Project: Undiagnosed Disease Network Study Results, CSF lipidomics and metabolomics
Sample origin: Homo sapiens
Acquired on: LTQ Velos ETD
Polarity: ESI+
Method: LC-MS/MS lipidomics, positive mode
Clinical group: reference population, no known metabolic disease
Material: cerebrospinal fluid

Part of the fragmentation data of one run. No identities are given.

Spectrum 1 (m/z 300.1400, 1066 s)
mz:282.1851 int:100
mz:283.2971 int:85
mz:242.1754 int:39
mz:256.1826 int:31
mz:240.0761 int:29
mz:168.0284 int:18
mz:208.0929 int:17
mz:214.9365 int:17
mz:258.9429 int:17
mz:213.7577 int:12
mz:136.0888 int:12
mz:258.0357 int:12
mz:244.1454 int:12
mz:206.0443 int:11

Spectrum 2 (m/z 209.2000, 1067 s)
mz:149.0242 int:100
mz:191.0295 int:84
mz:167.0361 int:47
mz:182.1880 int:26
mz:139.1429 int:21
mz:153.1458 int:5

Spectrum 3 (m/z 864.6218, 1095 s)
mz:806.5634 int:100
mz:779.4487 int:62
mz:808.4302 int:42
mz:804.5192 int:34
mz:846.6445 int:31
mz:582.3020 int:26
mz:726.6321 int:21
mz:826.4529 int:21
mz:550.3217 int:19
mz:805.4777 int:17
mz:780.4354 int:16
mz:847.6251 int:13
mz:725.6069 int:13
mz:807.5651 int:11

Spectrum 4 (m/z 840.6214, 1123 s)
mz:655.5113 int:100
mz:782.5720 int:79
mz:755.6079 int:60
mz:526.2640 int:27
mz:780.5775 int:22
mz:781.4668 int:11
mz:804.5987 int:10
mz:805.5699 int:8
mz:478.3474 int:8
mz:754.9691 int:7
mz:823.6415 int:4
mz:657.3753 int:4
mz:712.2012 int:3
mz:656.2189 int:3

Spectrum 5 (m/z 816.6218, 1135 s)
mz:758.5621 int:100
mz:502.3279 int:21
mz:780.5166 int:14
mz:675.4951 int:13
mz:799.7452 int:8
mz:478.3350 int:6
mz:781.7175 int:6
mz:757.4246 int:5
mz:688.0304 int:5
mz:756.6882 int:4
mz:797.5475 int:3
mz:676.7429 int:2
mz:560.3260 int:2

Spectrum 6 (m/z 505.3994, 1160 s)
mz:505.3925 int:100
mz:488.3266 int:66
mz:496.8017 int:52
mz:487.3796 int:49
mz:447.3916 int:13
mz:446.1255 int:13
mz:497.4957 int:10
mz:385.2343 int:10
mz:469.2769 int:9
mz:283.1280 int:6
mz:421.1834 int:6
mz:407.2017 int:6
mz:470.2989 int:6
mz:330.2548 int:6

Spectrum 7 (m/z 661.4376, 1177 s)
mz:605.3760 int:100
mz:549.3133 int:83
mz:661.4390 int:50
mz:493.2509 int:24

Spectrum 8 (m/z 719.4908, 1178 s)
mz:184.0318 int:100
mz:185.0376 int:12
mz:661.5536 int:2
mz:701.7231 int:2

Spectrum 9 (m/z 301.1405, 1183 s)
mz:301.1376 int:100
mz:240.3026 int:14
mz:245.0757 int:3
mz:283.2693 int:2
mz:240.9885 int:2
mz:153.0510 int:1
mz:227.2082 int:1
mz:242.1209 int:1
mz:175.2063 int:1
mz:173.0629 int:1
mz:255.2495 int:1

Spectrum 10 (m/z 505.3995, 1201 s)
mz:488.3269 int:100
mz:487.3120 int:75
mz:496.9719 int:68
mz:446.2754 int:25
mz:445.4522 int:15
mz:311.3414 int:15
mz:447.3211 int:14
mz:363.7720 int:12
mz:459.2583 int:9
mz:419.8162 int:9
mz:469.3173 int:8
mz:344.3720 int:8
mz:494.4732 int:8
mz:309.1683 int:8

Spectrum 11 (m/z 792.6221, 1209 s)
mz:262.2530 int:100
mz:184.0734 int:87
mz:250.2533 int:11
mz:478.3298 int:10
mz:280.2638 int:9
mz:104.1068 int:5
mz:264.2685 int:4
mz:614.6219 int:3
mz:612.6094 int:3
mz:651.5358 int:3

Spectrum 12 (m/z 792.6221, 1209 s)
mz:612.5931 int:100
mz:262.2784 int:43
mz:630.6145 int:39
mz:734.6639 int:36
mz:651.5869 int:21
mz:774.6058 int:17
mz:184.0112 int:16
mz:614.6822 int:15
mz:478.2892 int:14
mz:664.0943 int:9
mz:756.5762 int:5
mz:733.5352 int:5
mz:611.6956 int:3
mz:600.6606 int:3

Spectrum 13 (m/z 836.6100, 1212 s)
mz:184.0362 int:100
mz:185.0106 int:16
mz:580.3170 int:7
mz:478.3192 int:5
mz:186.0232 int:5
mz:479.3795 int:4
mz:579.2760 int:4

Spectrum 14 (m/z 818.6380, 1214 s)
mz:184.0736 int:100
mz:478.3298 int:17
mz:504.3485 int:12
mz:262.2540 int:8
mz:781.5361 int:6
mz:388.9574 int:5
mz:291.1774 int:5
mz:568.1070 int:4
mz:154.9824 int:4
mz:805.3533 int:4
mz:351.3269 int:4
mz:809.4335 int:4
mz:642.5911 int:4
mz:680.4850 int:4

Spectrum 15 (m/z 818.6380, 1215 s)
mz:760.6776 int:100
mz:478.3670 int:13
mz:759.6813 int:8
mz:758.5984 int:6
mz:184.1398 int:5
mz:504.4604 int:5
mz:638.7214 int:4
mz:479.4792 int:3
mz:562.4066 int:3
mz:782.6436 int:2
mz:801.6489 int:2
mz:656.7344 int:2

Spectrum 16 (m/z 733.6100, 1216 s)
mz:184.0223 int:100
mz:185.0122 int:20
mz:715.6049 int:11
mz:186.0302 int:5
mz:714.5994 int:2

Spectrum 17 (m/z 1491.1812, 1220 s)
mz:943.6224 int:100
mz:760.5698 int:74
mz:731.6010 int:52
mz:774.6547 int:8
mz:745.5844 int:3
mz:944.6371 int:3
mz:761.5149 int:2

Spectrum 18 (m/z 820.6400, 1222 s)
mz:782.5009 int:100
mz:762.5822 int:53
mz:183.9832 int:46
mz:783.4918 int:32
mz:198.0289 int:13
mz:761.5012 int:10
mz:504.4610 int:4
mz:651.6193 int:4
mz:791.2944 int:2

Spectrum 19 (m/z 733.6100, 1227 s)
mz:184.0290 int:100
mz:185.0379 int:25
mz:715.6743 int:16
mz:186.1016 int:8
mz:714.7910 int:4

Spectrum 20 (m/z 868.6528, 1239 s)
mz:146.9815 int:100
mz:526.3253 int:87
mz:625.5136 int:83
mz:749.5053 int:44
mz:603.5365 int:39
mz:808.5873 int:37
mz:783.5700 int:37
mz:506.3626 int:36
mz:504.3478 int:32
mz:578.5170 int:21
mz:594.7581 int:18
mz:345.9937 int:17
mz:225.8396 int:17
mz:723.9668 int:17

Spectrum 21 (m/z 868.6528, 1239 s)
mz:810.5711 int:100
mz:808.5783 int:49
mz:783.5482 int:18
mz:809.4963 int:13
mz:526.3251 int:12
mz:832.5021 int:10
mz:506.3868 int:7
mz:833.5466 int:4
mz:504.4141 int:4
mz:603.4123 int:2
mz:586.2880 int:2
mz:834.7264 int:2

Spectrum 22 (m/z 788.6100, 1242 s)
mz:184.0500 int:100
mz:184.9863 int:27
mz:186.0171 int:9
mz:729.5781 int:3

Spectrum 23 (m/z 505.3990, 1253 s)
mz:447.3277 int:100
mz:487.3884 int:67
mz:488.3533 int:53
mz:496.9935 int:43
mz:446.1761 int:11
mz:499.6014 int:9
mz:469.3310 int:9
mz:253.1079 int:8
mz:449.4141 int:8
mz:445.1427 int:8
mz:495.8044 int:7
mz:479.0732 int:7
mz:428.2008 int:7
mz:406.2708 int:7

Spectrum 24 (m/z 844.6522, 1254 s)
mz:184.0734 int:100
mz:502.3289 int:57
mz:506.3604 int:26
mz:146.9817 int:7
mz:732.3292 int:4
mz:124.9998 int:4
mz:212.1384 int:3
mz:158.1681 int:3
mz:137.0098 int:3
mz:464.3488 int:3
mz:260.2942 int:3
mz:350.8459 int:3
mz:557.5069 int:3
mz:184.1841 int:3

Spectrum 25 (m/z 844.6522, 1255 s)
mz:502.3784 int:100
mz:786.5872 int:43
mz:785.5466 int:37
mz:808.5516 int:32
mz:506.3881 int:30
mz:809.6202 int:22
mz:784.6247 int:15
mz:184.1000 int:14
mz:826.7125 int:13
mz:788.3895 int:11
mz:560.2257 int:9
mz:504.3959 int:8
mz:659.6134 int:7
mz:814.6978 int:7

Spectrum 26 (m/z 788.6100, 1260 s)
mz:183.9762 int:100
mz:185.0114 int:25
mz:186.0678 int:9
mz:729.5820 int:3

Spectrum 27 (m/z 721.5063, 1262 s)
mz:184.1095 int:100
mz:663.3635 int:68
mz:703.8545 int:39
mz:596.6248 int:36
mz:185.1321 int:33
mz:661.5602 int:30
mz:597.7612 int:27
mz:678.4232 int:26
mz:685.6768 int:22
mz:705.4747 int:21
mz:637.0605 int:17
mz:702.7747 int:16
mz:646.4719 int:15
mz:437.1486 int:15

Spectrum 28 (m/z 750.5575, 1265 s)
mz:184.0735 int:100
mz:185.0770 int:21
mz:186.0781 int:6
mz:551.3196 int:3
mz:125.0004 int:2

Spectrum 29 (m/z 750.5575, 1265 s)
mz:184.0264 int:100
mz:663.4050 int:23
mz:185.1447 int:19
mz:626.6066 int:19
mz:625.6079 int:14
mz:364.2386 int:12
mz:664.4800 int:7
mz:186.2029 int:6
mz:732.5406 int:5
mz:691.4478 int:4
mz:733.4855 int:3
mz:692.4766 int:3
mz:610.7460 int:2

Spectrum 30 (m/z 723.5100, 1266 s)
mz:664.4944 int:100
mz:663.4186 int:42
mz:705.6581 int:12
mz:599.6443 int:11
mz:706.5419 int:11
mz:607.4045 int:5
mz:608.2634 int:4
mz:704.9134 int:3
mz:598.9503 int:3
mz:667.8554 int:2

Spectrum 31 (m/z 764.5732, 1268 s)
mz:102.1276 int:100
mz:184.0736 int:4

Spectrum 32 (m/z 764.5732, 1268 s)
mz:663.5745 int:100
mz:746.6371 int:87
mz:378.3083 int:82
mz:184.0659 int:72
mz:747.5566 int:57
mz:404.2576 int:32
mz:707.5311 int:23
mz:745.8253 int:20
mz:280.3218 int:18
mz:583.6107 int:17
mz:704.1086 int:17
mz:709.1473 int:16
mz:607.5097 int:15
mz:748.6548 int:14

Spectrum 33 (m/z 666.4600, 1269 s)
mz:497.2726 int:100
mz:498.2750 int:99
mz:554.3383 int:94
mz:553.3364 int:62
mz:610.4001 int:33
mz:496.2680 int:32
mz:441.2095 int:17
mz:552.3327 int:12
mz:609.3918 int:9
mz:440.2051 int:8
mz:442.2098 int:7
mz:495.2602 int:6
mz:474.1671 int:3
mz:404.6912 int:3

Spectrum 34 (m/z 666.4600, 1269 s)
mz:610.3701 int:100
mz:609.4813 int:34
mz:554.3218 int:10
mz:553.3352 int:6
mz:608.3744 int:3

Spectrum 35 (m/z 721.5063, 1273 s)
mz:184.0852 int:100
mz:479.3470 int:42
mz:213.1830 int:34
mz:702.5143 int:34
mz:395.0826 int:15
mz:636.0767 int:15
mz:575.2917 int:15
mz:157.1608 int:7
mz:462.3094 int:6
mz:187.1958 int:6
mz:704.1288 int:5
mz:166.0057 int:4

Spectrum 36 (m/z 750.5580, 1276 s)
mz:750.5683 int:100
mz:691.5210 int:55
mz:184.0513 int:33
mz:625.4448 int:21
mz:663.2562 int:15
mz:692.5729 int:11
mz:609.5317 int:9
mz:732.9810 int:9
mz:626.5035 int:8
mz:690.5396 int:7
mz:707.5810 int:6
mz:390.3694 int:5
mz:714.8983 int:5
mz:720.0457 int:5

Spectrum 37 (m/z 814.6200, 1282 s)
mz:184.0008 int:100
mz:185.0011 int:25
mz:186.0163 int:8
mz:796.6548 int:8
mz:771.4653 int:8
mz:797.6813 int:4
mz:755.5201 int:3

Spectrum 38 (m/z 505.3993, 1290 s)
mz:505.3959 int:100
mz:496.8136 int:66
mz:488.3440 int:56
mz:487.2708 int:40
mz:407.3104 int:14
mz:445.2519 int:12
mz:497.4903 int:11
mz:420.2771 int:9
mz:447.4058 int:8
mz:282.1731 int:8
mz:385.2894 int:7
mz:415.3762 int:7
mz:411.3123 int:7
mz:421.0950 int:6

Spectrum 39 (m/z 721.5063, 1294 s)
mz:184.0733 int:100
mz:185.0773 int:10
mz:595.8704 int:2

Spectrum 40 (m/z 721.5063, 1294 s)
mz:721.4989 int:100
mz:184.0387 int:23
mz:704.6385 int:7
mz:703.5170 int:6
mz:661.5876 int:5
mz:663.6323 int:4
mz:636.5986 int:4
mz:685.6006 int:3
mz:597.4748 int:2
mz:662.9484 int:2
mz:185.0533 int:2
mz:702.6933 int:2
mz:665.5499 int:2
mz:576.9232 int:1

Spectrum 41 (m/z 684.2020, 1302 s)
mz:341.0182 int:100
mz:355.0706 int:58
mz:359.0290 int:50
mz:221.0847 int:42
mz:429.0891 int:34
mz:149.0451 int:22
mz:225.0434 int:20
mz:281.0515 int:18
mz:400.9852 int:14
mz:285.0100 int:12
mz:207.0327 int:11
mz:266.9994 int:10
mz:147.0659 int:10
mz:239.0953 int:9

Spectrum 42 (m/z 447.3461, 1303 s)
mz:290.1262 int:100
mz:141.1184 int:100
mz:289.1564 int:70
mz:142.0936 int:54
mz:308.1417 int:37
mz:85.0800 int:35
mz:99.0808 int:24
mz:307.1579 int:19
mz:86.0980 int:11
mz:149.1139 int:6
mz:150.0610 int:3
mz:287.9842 int:2

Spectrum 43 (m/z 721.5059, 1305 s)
mz:184.0733 int:100
mz:146.9810 int:13
mz:317.7732 int:7
mz:445.6721 int:7
mz:602.7122 int:7
mz:382.2921 int:7
mz:294.9414 int:6
mz:558.2286 int:6
mz:528.6617 int:6
mz:207.8605 int:6
mz:373.1622 int:6
mz:380.4442 int:6
mz:224.2733 int:6

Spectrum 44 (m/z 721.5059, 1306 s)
mz:663.4748 int:100
mz:661.4091 int:91
mz:597.5287 int:78
mz:703.5916 int:64
mz:704.6064 int:59
mz:685.7552 int:55
mz:184.0062 int:53
mz:636.4216 int:37
mz:665.5219 int:26
mz:575.6246 int:25
mz:679.4515 int:15
mz:713.6389 int:15
mz:475.1253 int:14
mz:343.1783 int:14

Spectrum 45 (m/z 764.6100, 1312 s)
mz:184.0524 int:100
mz:185.0356 int:27
mz:186.0562 int:8

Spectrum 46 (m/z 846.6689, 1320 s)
mz:788.5901 int:100
mz:504.3768 int:23
mz:787.5981 int:13
mz:810.6013 int:12
mz:506.3599 int:6
mz:811.5235 int:5
mz:789.5042 int:3
mz:828.3857 int:3
mz:816.8565 int:3
mz:184.1135 int:3
mz:829.3970 int:3
mz:309.2210 int:3
mz:704.9661 int:2
mz:812.6907 int:2

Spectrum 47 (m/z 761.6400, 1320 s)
mz:184.0679 int:100
mz:185.0420 int:21
mz:743.6826 int:11
mz:742.6835 int:10
mz:186.0475 int:5

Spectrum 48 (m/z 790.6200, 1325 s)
mz:184.0709 int:100
mz:185.0437 int:24
mz:186.0431 int:10

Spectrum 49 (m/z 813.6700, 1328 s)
mz:184.0239 int:100
mz:795.6981 int:27
mz:185.0314 int:25
mz:186.0321 int:9
mz:754.6555 int:8
mz:753.5777 int:4
mz:796.6601 int:2

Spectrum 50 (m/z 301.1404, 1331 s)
mz:240.1209 int:100
mz:283.1611 int:97
mz:284.3220 int:35
mz:245.1745 int:23
mz:241.0243 int:11
mz:243.2443 int:6
mz:242.0596 int:6
mz:171.1996 int:4
mz:213.0873 int:4

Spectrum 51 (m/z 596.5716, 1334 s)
mz:133.9038 int:100
mz:156.1559 int:92
mz:241.0469 int:85
mz:337.3504 int:82
mz:164.0705 int:82

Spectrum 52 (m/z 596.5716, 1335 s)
mz:579.4809 int:100
mz:538.5020 int:57
mz:523.4803 int:54
mz:578.4808 int:54
mz:467.4497 int:26
mz:536.5787 int:20
mz:311.3801 int:20
mz:537.5816 int:16
mz:577.2892 int:11
mz:355.2975 int:10
mz:383.4024 int:10
mz:539.1540 int:9
mz:522.6025 int:9
mz:561.3643 int:9

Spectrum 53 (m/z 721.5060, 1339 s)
mz:184.0737 int:100
mz:667.4865 int:29
mz:481.9401 int:25
mz:363.3320 int:25
mz:355.1464 int:23
mz:125.0943 int:21
mz:182.0729 int:21
mz:379.2411 int:21
mz:140.0883 int:19
mz:278.7939 int:19
mz:132.9882 int:18

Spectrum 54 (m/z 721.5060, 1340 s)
mz:721.4954 int:100
mz:703.7139 int:11
mz:636.5074 int:8
mz:702.8223 int:7
mz:663.5480 int:6
mz:661.5026 int:6
mz:704.5049 int:5
mz:465.4028 int:5
mz:685.5143 int:4
mz:713.0595 int:3
mz:623.6064 int:2
mz:662.5869 int:2
mz:677.3265 int:2
mz:595.3313 int:2

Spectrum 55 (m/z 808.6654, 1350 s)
mz:184.0734 int:100
mz:198.0890 int:42
mz:625.5735 int:34
mz:185.0772 int:28
mz:186.0778 int:21
mz:749.5626 int:12
mz:790.4623 int:6
mz:146.9814 int:6
mz:262.2521 int:5
mz:264.2685 int:4
mz:624.5671 int:4
mz:125.0001 int:3
mz:770.1328 int:2
mz:283.2626 int:2

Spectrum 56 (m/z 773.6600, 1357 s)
mz:198.0892 int:100
mz:184.0736 int:100
mz:185.0770 int:12
mz:139.0155 int:4

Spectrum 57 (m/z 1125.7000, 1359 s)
mz:955.4756 int:100
mz:1011.5215 int:94
mz:1067.5814 int:40
mz:899.4052 int:35
mz:1040.7137 int:7
mz:841.3688 int:5
mz:843.4180 int:4
mz:696.4570 int:3
mz:756.4632 int:2
mz:900.1157 int:2
mz:1012.6021 int:2
mz:1107.7848 int:2
mz:772.3154 int:2
mz:797.4847 int:2

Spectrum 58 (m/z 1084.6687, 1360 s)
mz:1067.5745 int:100
mz:1011.4819 int:20
mz:1068.4470 int:2

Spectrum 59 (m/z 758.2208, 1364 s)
mz:281.0515 int:100
mz:341.0182 int:70
mz:415.0373 int:47
mz:299.0622 int:47
mz:221.0846 int:45
mz:149.0451 int:44
mz:355.0706 int:36
mz:359.0290 int:36
mz:147.0659 int:22
mz:225.0433 int:21
mz:429.0893 int:16
mz:326.9662 int:12
mz:207.0326 int:11
mz:344.9770 int:10

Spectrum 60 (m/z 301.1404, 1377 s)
mz:301.1384 int:100
mz:240.2949 int:12
mz:245.1538 int:4
mz:283.2270 int:3
mz:171.0988 int:2
mz:227.2451 int:1
mz:152.0906 int:1
mz:284.3272 int:1
mz:255.1581 int:1
mz:224.8291 int:1
mz:129.0575 int:1

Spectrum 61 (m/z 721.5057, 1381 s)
mz:184.0736 int:100
mz:631.7615 int:46
mz:447.7376 int:44
mz:336.7965 int:41
mz:289.8948 int:41
mz:516.6001 int:41
mz:97.0188 int:41
mz:147.1021 int:39
mz:169.8874 int:37
mz:239.8517 int:33

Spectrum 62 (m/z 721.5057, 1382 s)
mz:703.5839 int:100
mz:661.4244 int:62
mz:704.6237 int:58
mz:685.3584 int:48
mz:663.4122 int:47
mz:465.5359 int:22
mz:665.5613 int:20
mz:636.5632 int:19
mz:702.5972 int:18
mz:690.9995 int:14
mz:256.2675 int:14
mz:595.2847 int:13
mz:647.4887 int:11
mz:483.5350 int:11

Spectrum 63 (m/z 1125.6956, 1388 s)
mz:1067.5889 int:100
mz:1065.9531 int:13
mz:1083.1492 int:10
mz:1106.8898 int:9
mz:1089.6091 int:7
mz:941.6639 int:5
mz:1064.6777 int:5
mz:1040.5798 int:5
mz:1107.9141 int:5
mz:1097.1388 int:5
mz:637.2419 int:5
mz:1068.6202 int:5
mz:796.5667 int:4
mz:845.6147 int:4

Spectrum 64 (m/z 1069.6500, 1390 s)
mz:957.5259 int:100
mz:901.4626 int:91
mz:845.4001 int:66
mz:844.3969 int:41
mz:900.4606 int:38
mz:956.5226 int:27
mz:1013.5881 int:20
mz:789.3370 int:13
mz:788.3339 int:11
mz:843.3950 int:7
mz:899.4543 int:4
mz:1012.5846 int:3

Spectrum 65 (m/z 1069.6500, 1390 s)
mz:1013.6661 int:100
mz:1012.9665 int:28
mz:957.5611 int:16
mz:956.6057 int:4

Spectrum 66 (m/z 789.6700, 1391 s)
mz:184.0420 int:100
mz:185.0284 int:26
mz:733.3065 int:26
mz:771.6825 int:23
mz:186.0213 int:10
mz:732.3214 int:4
mz:734.2861 int:2

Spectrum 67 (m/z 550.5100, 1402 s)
mz:477.4040 int:100
mz:476.3552 int:37
mz:533.4761 int:25
mz:532.8011 int:10
mz:421.3575 int:4
mz:420.3427 int:2

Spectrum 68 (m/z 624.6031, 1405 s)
mz:624.6004 int:100
mz:606.5612 int:13
mz:568.2719 int:13
mz:596.2648 int:7
mz:588.4797 int:6
mz:384.3371 int:4
mz:607.5159 int:4
mz:566.6408 int:4
mz:564.5475 int:4
mz:567.4998 int:3
mz:536.1278 int:3
mz:298.1151 int:3
mz:368.3937 int:3
mz:325.3139 int:2

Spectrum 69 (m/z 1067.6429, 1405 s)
mz:955.5190 int:100
mz:899.4570 int:21
mz:1011.5817 int:11
mz:843.3942 int:3

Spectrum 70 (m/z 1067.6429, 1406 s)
mz:1011.6889 int:100
mz:1012.4562 int:60
mz:955.5875 int:15
mz:956.5412 int:11

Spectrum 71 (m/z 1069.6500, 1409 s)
mz:957.5259 int:100
mz:956.5233 int:27
mz:901.4634 int:19
mz:1013.5883 int:11
mz:900.4602 int:9
mz:845.4011 int:3

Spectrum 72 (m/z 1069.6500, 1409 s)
mz:1013.6748 int:100
mz:1013.0013 int:25
mz:957.5620 int:13
mz:956.5800 int:4

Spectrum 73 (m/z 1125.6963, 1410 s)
mz:1067.7281 int:100
mz:1040.4575 int:24
mz:1107.8202 int:21
mz:771.5431 int:20
mz:772.5948 int:20
mz:1089.8894 int:18
mz:548.2108 int:17
mz:627.6690 int:17
mz:1076.7773 int:16
mz:781.4058 int:15
mz:1075.8950 int:13
mz:1079.6975 int:12
mz:807.7736 int:12
mz:547.3560 int:11

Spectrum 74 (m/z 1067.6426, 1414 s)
mz:955.5192 int:100
mz:899.4562 int:21
mz:1011.5817 int:14
mz:843.3996 int:3

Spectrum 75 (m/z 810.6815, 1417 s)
mz:184.0733 int:100
mz:627.5926 int:21
mz:262.2534 int:17
mz:198.0886 int:12
mz:264.2692 int:12
mz:133.0865 int:11
mz:291.2298 int:8
mz:751.5728 int:7
mz:146.9810 int:7
mz:668.9031 int:5
mz:433.9444 int:5
mz:249.9717 int:5
mz:605.5517 int:5
mz:505.2523 int:5

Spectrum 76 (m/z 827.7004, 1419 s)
mz:184.0066 int:100
mz:809.6572 int:27
mz:768.6689 int:8
mz:575.3113 int:6
mz:743.5605 int:5
mz:767.6448 int:4
mz:798.3962 int:2

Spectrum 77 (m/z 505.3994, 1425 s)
mz:488.2985 int:100
mz:487.3487 int:88
mz:407.1962 int:86
mz:497.0665 int:75
mz:445.0880 int:29
mz:408.3777 int:27
mz:253.0207 int:25
mz:447.0883 int:25
mz:469.4041 int:23
mz:462.7584 int:18
mz:417.1281 int:15
mz:489.1266 int:15
mz:387.4103 int:15
mz:311.1285 int:13

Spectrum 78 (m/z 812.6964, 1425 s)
mz:632.6340 int:100
mz:184.0734 int:43
mz:284.2950 int:19
mz:812.6946 int:15
mz:266.2848 int:11
mz:302.3072 int:7
mz:629.6131 int:6
mz:264.2690 int:5
mz:794.6735 int:5
mz:146.9813 int:5
mz:132.9770 int:4
mz:366.7940 int:4
mz:422.8864 int:4
mz:686.9412 int:4

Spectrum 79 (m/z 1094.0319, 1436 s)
mz:1035.7507 int:100
mz:336.9666 int:23
mz:932.3781 int:22
mz:737.7943 int:20
mz:422.0069 int:19
mz:808.5942 int:19
mz:346.0687 int:19
mz:390.7983 int:19
mz:886.7683 int:19
mz:872.0742 int:19
mz:266.8054 int:18
mz:656.0244 int:18
mz:879.3747 int:18
mz:458.2151 int:17

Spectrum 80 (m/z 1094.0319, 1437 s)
mz:1035.7588 int:100
mz:749.6307 int:32
mz:1036.7135 int:28
mz:1074.9922 int:24
mz:1076.0710 int:21
mz:812.5691 int:13
mz:1033.7789 int:13
mz:1035.1294 int:11
mz:1008.8517 int:11
mz:748.8489 int:10
mz:1076.8075 int:10
mz:1057.5488 int:8
mz:1062.6886 int:6
mz:656.6871 int:6

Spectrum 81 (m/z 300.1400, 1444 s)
mz:283.2376 int:100
mz:240.2199 int:50
mz:273.1383 int:21
mz:256.0172 int:15
mz:241.0132 int:14
mz:245.2736 int:13
mz:242.0895 int:9
mz:281.2783 int:7
mz:141.0965 int:7
mz:195.0385 int:6
mz:232.1165 int:4
mz:199.1135 int:4
mz:168.1164 int:2

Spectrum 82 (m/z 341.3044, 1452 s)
mz:285.2547 int:100
mz:267.2581 int:60
mz:97.1211 int:52
mz:95.0891 int:39
mz:109.1468 int:37
mz:81.0728 int:32
mz:123.1155 int:29
mz:111.0798 int:23
mz:137.0882 int:17
mz:249.1998 int:16
mz:323.2075 int:11
mz:151.1991 int:7
mz:281.0990 int:7
mz:179.1595 int:5

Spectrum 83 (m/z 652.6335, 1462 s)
mz:634.6721 int:100
mz:594.6339 int:88
mz:635.4310 int:81
mz:596.3375 int:43
mz:368.4510 int:38
mz:367.2243 int:34
mz:636.7222 int:31
mz:616.4982 int:27
mz:296.2869 int:26
mz:309.2628 int:22
mz:565.5375 int:22
mz:386.0746 int:21
mz:311.3002 int:21
mz:337.3796 int:20

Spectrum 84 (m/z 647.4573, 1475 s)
mz:647.4593 int:100
mz:441.2924 int:13
mz:347.1776 int:5
mz:591.3970 int:3
mz:442.2953 int:3
mz:385.2297 int:2
mz:403.2402 int:1
mz:592.4005 int:1
mz:189.1640 int:1
mz:147.1171 int:1
mz:291.1146 int:1
mz:348.1807 int:1

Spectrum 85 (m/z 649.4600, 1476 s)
mz:649.4666 int:100
mz:442.2957 int:19
mz:441.2927 int:8
mz:592.4006 int:6
mz:443.2992 int:6
mz:348.1809 int:5
mz:347.1777 int:4
mz:593.4039 int:3
mz:386.2329 int:2
mz:404.2442 int:2
mz:147.1171 int:1
mz:385.2299 int:1
mz:349.1838 int:1
mz:189.1641 int:1

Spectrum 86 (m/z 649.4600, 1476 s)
mz:441.6892 int:100
mz:592.5550 int:66
mz:386.7943 int:16
mz:591.7108 int:11
mz:385.7001 int:9
mz:348.7869 int:8
mz:593.5631 int:5
mz:536.4885 int:4
mz:480.4888 int:3
mz:330.6695 int:2

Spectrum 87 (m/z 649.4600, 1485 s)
mz:649.4659 int:100
mz:442.2951 int:14
mz:441.2922 int:6
mz:443.2987 int:4
mz:592.4001 int:4
mz:348.1807 int:4
mz:347.1776 int:3
mz:593.4038 int:3
mz:386.2328 int:2
mz:404.2432 int:1
mz:385.2293 int:1
mz:147.1169 int:1
mz:349.1830 int:1
mz:189.1641 int:1

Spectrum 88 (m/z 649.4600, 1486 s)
mz:442.3456 int:100
mz:443.3185 int:48
mz:441.3282 int:41
mz:593.4630 int:30
mz:592.4648 int:26
mz:386.2520 int:10
mz:385.1891 int:7
mz:347.2594 int:4
mz:348.2278 int:4
mz:387.2451 int:4
mz:631.5957 int:4
mz:591.5271 int:4

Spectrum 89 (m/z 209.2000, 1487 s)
mz:149.0520 int:100
mz:191.0643 int:74
mz:167.0220 int:44
mz:182.2350 int:39
mz:139.1355 int:26
mz:166.1587 int:6
mz:153.1878 int:5

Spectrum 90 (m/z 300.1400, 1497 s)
mz:283.0826 int:100
mz:282.2676 int:90
mz:242.1771 int:43
mz:259.2769 int:31
mz:212.2163 int:29
mz:229.0724 int:21
mz:241.1005 int:17
mz:240.0644 int:16
mz:135.1676 int:13
mz:178.0647 int:11
mz:209.0009 int:11
mz:80.9436 int:11
mz:141.0760 int:10
mz:268.3340 int:10

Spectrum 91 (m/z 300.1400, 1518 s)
mz:282.2382 int:100
mz:240.2224 int:85
mz:244.9330 int:84
mz:240.9254 int:69
mz:218.0613 int:58
mz:170.8189 int:57
mz:242.2220 int:55
mz:189.0935 int:50
mz:258.3104 int:43
mz:199.1221 int:41
mz:178.0447 int:40
mz:200.0453 int:32
mz:256.1387 int:29
mz:170.0216 int:24
